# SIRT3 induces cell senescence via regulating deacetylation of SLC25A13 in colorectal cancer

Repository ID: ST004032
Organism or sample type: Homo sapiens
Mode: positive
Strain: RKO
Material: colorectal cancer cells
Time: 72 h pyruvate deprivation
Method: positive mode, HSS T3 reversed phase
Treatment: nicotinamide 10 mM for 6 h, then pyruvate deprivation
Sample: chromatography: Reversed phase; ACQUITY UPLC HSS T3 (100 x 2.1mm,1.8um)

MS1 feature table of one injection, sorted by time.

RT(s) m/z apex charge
548 745.1895 3.2e5 -
549 234.2051 1.6e6 -
549 111.5216 3.8e5 -
550 794.9342 3.8e5 -
550 318.1896 3.0e5 -
551 993.5818 2.7e5 -
552 111.0389 1.4e6 -
552 208.0958 7.1e5 -
552 251.1839 4.8e5 -
552 196.0959 3.4e5 -
552 187.0956 2.4e5 -
552 273.1657 2.4e5 -
553 299.1473 1.6e6 1
553 227.1531 9.9e5 -
553 321.1291 8.5e5 -
553 135.0798 7.8e5 -
553 779.6957 7.0e5 -
553 238.1061 6.4e5 -
553 331.1069 4.6e5 -
553 352.1307 3.7e5 -
553 165.0750 3.2e5 -
553 122.5468 2.4e5 -
554 265.1631 4.6e5 -
554 779.3307 4.1e5 -
554 454.1619 3.7e5 -
556 168.1011 3.7e5 -
557 410.1357 1.7e6 1
557 218.1376 8.4e5 -
557 214.1063 3.3e5 -
557 650.8945 2.6e5 -
558 287.1449 3.6e5 -
560 345.2186 1.2e6 -
560 335.1039 5.3e5 -
561 318.2984 4.0e5 -
562 402.2033 1.0e6 -
562 424.1849 5.2e5 -
562 110.5215 5.1e5 -
563 179.0628 1.4e6 -
563 114.1093 7.7e5 -
563 952.3997 4.3e5 -
563 153.0538 2.8e5 -
563 230.0469 2.6e5 -
564 160.0417 9.8e5 -
564 779.5134 7.8e5 -
564 375.0963 7.0e5 -
564 705.0512 3.7e5 -
564 210.1840 3.4e5 -
564 167.1053 2.5e5 -
565 705.3014 4.9e5 -
565 198.0750 4.3e5 -
565 659.6670 3.8e5 -
566 317.3144 6.7e5 -
566 424.1511 6.3e5 -
566 857.6663 3.0e5 -
567 243.0863 3.3e6 -
567 270.2161 6.2e5 -
567 157.1327 4.6e5 -
567 227.2105 3.7e5 -
568 450.1668 1.4e6 1
569 189.1112 4.7e5 -
569 171.1007 4.4e5 -
570 693.6888 1.9e6 3
570 1041.0313 2.7e5 -
572 769.0546 5.0e5 -
573 403.0902 4.0e5 -
573 705.0517 2.8e5 -
573 176.0698 2.6e5 -
575 232.1683 7.0e5 -
575 714.4705 4.0e5 2
575 216.1219 3.0e5 -
575 122.5467 2.7e5 -
575 157.1215 2.5e5 -
576 149.0226 4.1e6 1
576 181.0486 1.2e6 -
576 544.2293 8.8e5 -
576 198.1478 7.4e5 -
576 216.1583 4.7e5 -
576 164.0415 3.8e5 -
576 212.1270 3.6e5 -
577 173.0801 3.5e5 -
578 217.1059 9.5e5 -
578 239.0876 4.2e5 -
579 199.0890 4.3e5 -
579 111.0802 4.0e5 -
579 651.1252 2.7e5 -
580 163.1321 1.3e6 -
580 688.0198 6.0e5 -
580 185.1136 4.6e5 -
581 309.2254 7.4e5 -
581 688.3531 3.1e5 -
581 331.2072 2.9e5 -
581 97.1012 2.5e5 -
582 705.1356 5.9e5 -
582 286.1632 3.3e5 -
582 157.0852 2.6e5 -
582 284.0972 2.4e5 -
583 114.0731 1.9e6 -
583 290.2672 1.4e6 -
583 779.6955 7.2e5 -
584 137.1067 3.3e5 -
